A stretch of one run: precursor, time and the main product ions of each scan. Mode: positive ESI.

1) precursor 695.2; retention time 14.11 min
498.9/23, 497.9/55, 483.8/3, 314.6/23, 313.6/100, 260.4/10, 259.4/55, 227.4/8, 203.3/10, 189.3/5, 173.5/4, 171.3/4, 153.2/2, 125.2/12, 97.2/5, 95.2/3, 85.2/2, 83.2/3, 81.2/3

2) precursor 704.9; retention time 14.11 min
608.0/4, 495.8/8, 446.6/6, 439.6/5, 430.5/13, 429.5/41, 374.5/5, 373.5/7, 371.5/23, 360.4/9, 359.4/21, 356.4/37, 355.4/100, 343.5/4, 341.4/11, 300.4/6, 299.4/35, 297.4/5, 286.3/7, 285.3/30, 281.3/16, 225.3/19, 224.3/4, 223.3/31, 199.1/4, 191.0/4, 173.5/7, 149.2/5, 146.9/5, 146.8/5, 114.2/4, 96.1/4, 94.4/4, 93.8/4, 91.1/14, 89.1/7

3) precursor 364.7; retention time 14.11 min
348.7/10, 347.7/40, 285.6/3, 173.5/2, 152.3/5, 151.2/95, 133.2/30, 130.2/13, 107.2/5, 97.2/3, 90.2/4, 89.1/100, 85.2/17, 83.2/4, 71.2/24, 69.1/2

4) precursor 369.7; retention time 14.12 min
369.8/15, 369.8/2, 369.7/4, 369.7/100, 369.6/2, 324.6/3, 320.9/1, 310.6/3, 309.6/3, 173.5/2, 173.5/1, 138.1/1, 119.9/1, 103.2/6, 86.1/11, 85.2/3, 84.9/1

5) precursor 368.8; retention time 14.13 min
368.8/100, 345.9/3, 327.7/4, 324.6/3, 310.6/8, 309.6/7, 274.7/2, 262.2/2, 262.1/2, 258.5/3, 238.9/2, 232.6/2, 188.9/2, 177.6/3, 173.5/11, 103.2/22, 101.2/7, 96.0/3, 95.2/4, 89.1/4, 86.1/44, 85.2/10, 76.3/3, 74.2/2, 68.3/3

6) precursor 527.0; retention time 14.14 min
527.0/17, 510.9/4, 509.9/6, 328.5/21, 327.5/100, 283.5/5, 239.4/5, 178.3/2, 177.3/17, 173.5/2, 173.5/9, 144.2/3, 134.2/3, 133.2/77, 130.2/7, 123.2/3, 90.2/3, 89.1/80, 87.1/3

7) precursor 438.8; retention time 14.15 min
421.8/4, 240.4/8, 239.4/100, 195.3/5, 177.3/9, 151.2/5, 133.2/45, 130.2/2, 89.1/51

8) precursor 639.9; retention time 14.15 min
640.1/2, 639.9/100, 622.9/7, 621.9/15, 599.8/10, 596.9/5, 595.9/3, 580.8/15, 579.8/15, 562.8/6, 561.8/6, 553.8/7, 552.8/29, 551.8/5, 537.8/5, 536.8/6, 535.8/16, 523.8/3, 509.8/2, 508.8/7, 507.8/9, 505.2/2, 504.7/5, 503.7/8, 466.7/3, 465.7/9, 422.7/3, 421.7/3, 334.5/2, 311.4/5, 283.5/14, 251.2/2, 230.7/2, 173.5/15, 134.9/2, 81.9/2

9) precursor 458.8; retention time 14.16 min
458.8/32, 441.8/16, 410.7/25, 409.7/100, 392.7/9, 391.7/39, 381.7/10, 378.7/8, 377.7/30, 373.7/9, 363.7/28, 360.7/8, 359.7/30, 349.7/30, 308.6/26, 278.7/7, 271.5/19, 229.4/16, 215.4/40, 173.5/49, 157.9/7, 137.3/16, 135.3/14, 123.2/27, 121.2/15, 111.2/19, 109.2/37, 97.2/25, 95.2/44, 83.2/19, 81.2/34, 69.1/24

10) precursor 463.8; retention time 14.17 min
463.8/100, 463.8/6, 404.9/4, 328.6/10, 327.6/5, 302.5/12, 272.5/38, 271.5/30, 173.6/4, 173.5/15, 173.5/4, 167.3/4, 151.6/3, 144.9/4, 142.5/3, 134.4/4, 129.9/4, 114.1/3, 109.2/5, 100.2/3, 83.2/4, 71.2/4, 69.0/4

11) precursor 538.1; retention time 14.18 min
538.1/33, 537.9/3, 300.6/9, 299.6/34, 283.6/20, 282.6/100, 281.6/34, 173.5/9

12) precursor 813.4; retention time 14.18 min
632.3/4, 568.9/3, 553.1/31, 552.1/40, 540.8/6, 540.7/3, 539.8/13, 465.7/3, 331.6/3, 330.9/3, 314.6/28, 313.6/100, 250.4/2, 239.5/8, 211.0/2, 208.3/3, 191.2/2, 177.4/2, 173.5/6, 173.5/14, 157.9/3, 123.2/2, 109.2/2, 95.2/3

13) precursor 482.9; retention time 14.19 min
482.9/7, 465.8/6, 284.5/11, 283.5/100, 239.4/3, 195.3/4, 177.3/16, 173.5/5, 173.5/3, 134.2/2, 133.2/50, 130.2/5, 90.2/2, 89.1/63

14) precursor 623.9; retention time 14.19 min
623.9/100, 606.9/17, 605.9/40, 591.8/4, 577.9/1, 574.8/9, 573.8/19, 565.8/2, 564.8/6, 563.8/2, 546.8/27, 545.8/63, 536.8/4, 535.8/4, 531.8/2, 514.7/2, 504.7/1, 503.7/3, 499.7/1, 486.7/2, 486.7/2, 485.7/2, 476.7/1, 460.7/1, 459.7/2, 173.5/3

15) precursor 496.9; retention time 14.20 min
496.9/6, 480.9/3, 479.9/6, 284.5/14, 283.5/100, 239.4/3, 197.4/2, 195.3/4, 177.3/13, 173.5/9, 134.2/4, 133.2/54, 130.2/7, 89.1/62, 87.1/2, 85.2/2

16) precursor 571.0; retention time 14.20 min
571.0/26, 556.1/2, 554.0/5, 552.7/2, 375.4/3, 372.6/20, 371.6/100, 370.2/2, 327.5/5, 283.5/5, 221.4/5, 178.3/5, 177.3/23, 173.5/12, 173.5/8, 142.8/2, 134.2/6, 133.2/81, 131.2/4, 130.2/5, 115.9/2, 105.9/2, 90.2/7, 89.1/99, 87.1/7

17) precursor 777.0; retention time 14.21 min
505.6/7, 504.6/9, 447.6/12, 446.6/14, 445.6/15, 431.5/12, 430.5/22, 429.5/21, 382.4/8, 373.5/25, 372.5/33, 371.5/51, 361.4/17, 360.4/39, 359.4/54, 357.4/35, 356.4/61, 355.4/100, 326.4/8, 323.4/8, 322.4/15, 301.4/25, 300.4/28, 299.4/83, 297.4/12, 287.3/10, 286.3/14, 285.3/47, 225.3/28, 224.3/10, 223.3/40, 190.3/12, 173.5/25, 167.2/12, 114.2/32, 91.1/14

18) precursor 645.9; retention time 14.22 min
646.1/6, 646.1/4, 645.9/100, 627.9/4, 614.9/4, 613.9/9, 601.9/2, 595.8/2, 587.8/2, 586.8/8, 585.8/11, 578.0/1, 569.8/3, 538.8/2, 537.8/3, 521.7/2, 460.7/4, 459.7/2, 375.5/2, 316.6/2, 282.6/2, 250.4/1, 231.4/1, 189.9/1, 178.6/1, 173.5/12, 173.5/2, 133.6/1, 133.2/5, 106.5/1, 104.9/1, 97.7/1, 96.6/1, 89.2/1, 89.1/6

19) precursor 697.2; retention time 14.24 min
697.2/9, 681.2/4, 680.2/6, 619.2/4, 597.0/4, 374.1/4, 332.6/4, 311.6/10, 310.6/19, 309.6/100, 308.8/4, 236.3/4, 205.6/3, 191.7/4, 173.8/4, 173.5/30, 173.5/13, 134.5/4, 133.2/5, 122.9/4, 112.5/4, 111.2/4, 89.1/12, 87.1/4, 83.3/4

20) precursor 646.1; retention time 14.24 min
646.1/15, 645.9/100, 614.9/25, 586.8/17, 585.8/20, 511.6/15, 510.5/14, 482.3/13, 460.7/31, 385.9/12, 285.0/11, 263.2/14, 201.8/11, 173.5/16, 146.9/11, 146.9/20, 146.9/11, 146.8/21, 138.8/10, 137.9/13, 134.2/18, 133.2/47, 113.7/11, 104.6/12, 89.1/61

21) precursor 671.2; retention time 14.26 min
671.2/8, 655.1/4, 654.1/9, 477.5/4, 356.6/5, 284.5/15, 283.5/100, 269.4/4, 263.3/4, 219.7/4, 178.9/4, 173.5/38, 170.1/4, 153.2/4, 147.2/4, 133.2/8, 129.6/4, 96.1/4, 89.1/9, 86.0/4, 85.3/4

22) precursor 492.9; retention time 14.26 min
492.9/28, 492.8/14, 476.7/8, 411.7/9, 407.9/11, 343.5/12, 293.5/11, 278.0/9, 275.4/15, 214.0/10, 202.3/18, 201.3/100, 173.5/18, 168.4/8, 159.1/8, 146.9/13, 146.8/8, 146.8/10, 144.9/10, 143.2/10, 113.7/8, 89.6/9, 89.1/13

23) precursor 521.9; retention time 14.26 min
521.9/16, 521.9/100, 521.8/5, 460.3/3, 358.8/3, 324.3/3, 209.3/7, 173.5/30, 173.5/12, 168.4/3, 167.9/3, 136.2/3, 126.7/3, 98.3/3, 97.9/3, 86.4/3, 77.5/3

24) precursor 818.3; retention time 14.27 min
818.3/33, 593.1/80, 592.1/100, 579.9/14, 378.5/10, 353.6/26, 346.7/9, 342.1/10, 266.0/9, 264.6/9, 221.9/8, 221.4/10, 209.0/10, 208.3/8, 192.3/8, 180.3/9, 173.6/9, 173.6/34, 173.5/63, 173.5/8, 128.3/6, 123.2/7, 114.9/7, 108.3/6, 107.9/6, 101.6/5, 100.2/5, 97.0/6

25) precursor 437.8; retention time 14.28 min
437.8/49, 421.8/5, 311.4/2, 239.4/100, 195.3/5, 177.3/8, 173.5/5, 151.2/4, 133.2/36, 89.1/49

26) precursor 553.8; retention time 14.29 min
554.0/4, 553.9/47, 553.8/100, 535.8/5, 509.8/4, 477.7/5, 474.7/2, 327.5/3, 307.7/2, 257.6/3, 210.4/3, 173.5/17, 164.7/2, 133.2/3, 109.2/2, 102.9/2, 101.3/2, 95.4/2, 89.1/5, 78.9/3

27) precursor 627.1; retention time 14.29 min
627.1/15, 311.1/4, 284.5/17, 283.5/100, 204.0/4, 194.5/3, 173.5/28, 173.5/12, 143.9/3, 133.2/7, 125.2/3, 120.9/3, 109.3/3, 109.1/3, 89.1/8

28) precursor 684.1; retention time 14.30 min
684.1/100, 666.9/10, 606.8/32, 429.5/32, 359.4/30, 355.4/21, 341.4/4, 341.4/6, 297.2/4, 285.3/7, 274.1/4, 249.5/4, 242.5/4, 239.3/10, 227.4/4, 225.3/10, 221.3/8, 173.5/26, 173.5/6, 173.5/4, 167.2/10, 149.2/4, 146.8/4, 132.1/5, 121.2/4, 108.2/3, 101.0/3, 96.9/4, 91.1/5, 85.5/4, 83.5/4

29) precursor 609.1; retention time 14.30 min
609.1/6, 609.0/6, 592.0/6, 564.1/6, 520.5/3, 420.8/3, 337.5/3, 310.6/4, 310.6/22, 309.6/100, 280.5/4, 272.9/3, 223.7/3, 201.3/3, 173.5/23, 173.5/8, 149.3/3, 140.0/3, 133.2/4, 121.2/3, 109.8/3, 104.1/3, 96.3/3, 95.8/3, 95.2/3, 89.1/8, 77.0/3

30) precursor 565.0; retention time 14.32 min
565.0/4, 565.0/26, 564.9/3, 549.0/5, 548.0/6, 547.8/6, 496.3/4, 379.5/3, 377.6/4, 327.7/24, 310.6/83, 310.6/25, 309.6/32, 309.6/100, 299.6/30, 295.9/4, 283.5/4, 282.6/76, 281.6/26, 261.9/3, 261.7/3, 173.5/8, 147.3/3, 146.9/5, 146.8/5, 146.8/6, 121.0/3, 118.6/3, 118.5/3, 109.2/4

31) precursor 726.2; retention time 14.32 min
726.2/100, 686.1/18, 548.1/4, 544.7/5, 491.1/5, 472.2/5, 453.8/11, 400.2/4, 340.6/4, 256.5/4, 247.1/4, 231.4/5, 227.4/11, 214.4/3, 210.6/4, 198.1/4, 173.5/49, 171.3/11, 147.5/4, 141.9/4, 139.5/4, 117.6/4, 107.0/4, 95.9/4, 95.9/4, 95.2/6

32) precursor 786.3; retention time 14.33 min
786.3/100, 530.4/10, 495.8/19, 313.5/9, 305.2/8, 261.7/8, 236.3/10, 210.8/7, 183.0/7, 178.6/7, 173.5/46, 173.5/26, 173.5/7, 131.2/6, 95.1/6, 94.9/4, 94.5/4, 87.5/4

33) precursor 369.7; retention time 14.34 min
369.8/57, 369.8/5, 369.7/100, 369.6/8, 369.6/6, 324.6/10, 319.4/4, 273.1/4, 270.9/4, 190.7/4, 173.5/12, 173.5/12, 161.7/4, 134.8/4, 126.2/4, 116.0/4, 114.7/4, 113.4/5, 101.2/4, 71.5/4, 70.0/4

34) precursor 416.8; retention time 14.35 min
416.8/16, 361.7/9, 360.6/38, 305.5/13, 304.5/76, 288.5/13, 287.5/79, 269.5/5, 219.4/18, 211.4/10, 210.4/100, 198.4/3, 173.5/5, 173.5/3, 163.3/6, 147.2/17, 133.2/13, 107.2/10

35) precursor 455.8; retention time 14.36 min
450.5/23, 416.7/37, 409.7/77, 395.7/33, 391.7/31, 377.7/52, 363.7/48, 359.7/85, 331.6/30, 308.6/71, 308.1/23, 277.9/24, 211.6/25, 173.5/48, 173.3/67, 155.3/29, 149.3/36, 146.9/26, 146.9/29, 146.9/30, 143.0/22, 137.3/25, 123.2/45, 123.1/21, 121.9/24, 121.2/31, 110.1/20, 109.2/100, 102.6/24, 95.2/37, 83.2/26, 81.2/54, 69.1/53

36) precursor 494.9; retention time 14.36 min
495.1/5, 477.9/3, 284.5/22, 283.5/100, 173.5/11

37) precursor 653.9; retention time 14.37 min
654.1/6, 653.9/100, 622.9/7, 621.9/13, 594.9/4, 593.9/15, 567.9/35, 566.9/95, 566.8/4, 565.8/16, 562.8/5, 561.8/9, 552.8/9, 551.8/19, 541.1/3, 538.8/3, 537.8/7, 533.8/4, 508.8/4, 507.8/10, 480.7/5, 479.7/15, 339.7/3, 323.6/3, 306.6/4, 227.9/3, 173.5/21, 172.7/3, 145.0/3, 143.3/3, 137.7/3, 107.2/3, 97.5/3

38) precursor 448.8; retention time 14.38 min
448.8/7, 431.8/9, 305.9/7, 300.5/7, 231.4/37, 212.8/7, 201.3/100, 199.4/8, 173.5/13, 173.5/28, 172.3/7, 169.3/16, 154.6/6, 143.2/9, 138.6/6, 130.5/6, 83.2/7, 69.7/6

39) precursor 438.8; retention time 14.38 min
438.8/2, 421.8/4, 240.4/7, 239.4/100, 195.3/3, 177.3/7, 173.5/5, 151.2/4, 133.2/37, 130.2/3, 89.1/46

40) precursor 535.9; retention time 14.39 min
536.1/4, 535.9/8, 535.9/100, 482.3/2, 311.6/4, 297.6/4, 280.5/5, 279.6/3, 265.2/3, 225.3/13, 215.0/2, 199.3/2, 179.6/2, 173.5/11, 173.5/4, 167.4/2, 150.5/2, 114.4/3, 95.2/4, 90.9/2, 89.1/2, 85.3/2, 84.6/2

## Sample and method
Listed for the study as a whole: Synechococcus, environmental samples
MS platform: Orbitrap ID-X
Extract: PPL solid-phase extraction
Method: Orbitrap ID-X, positive mode, MS2
Data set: DOM Interlab-LCMS 2021 - lab13
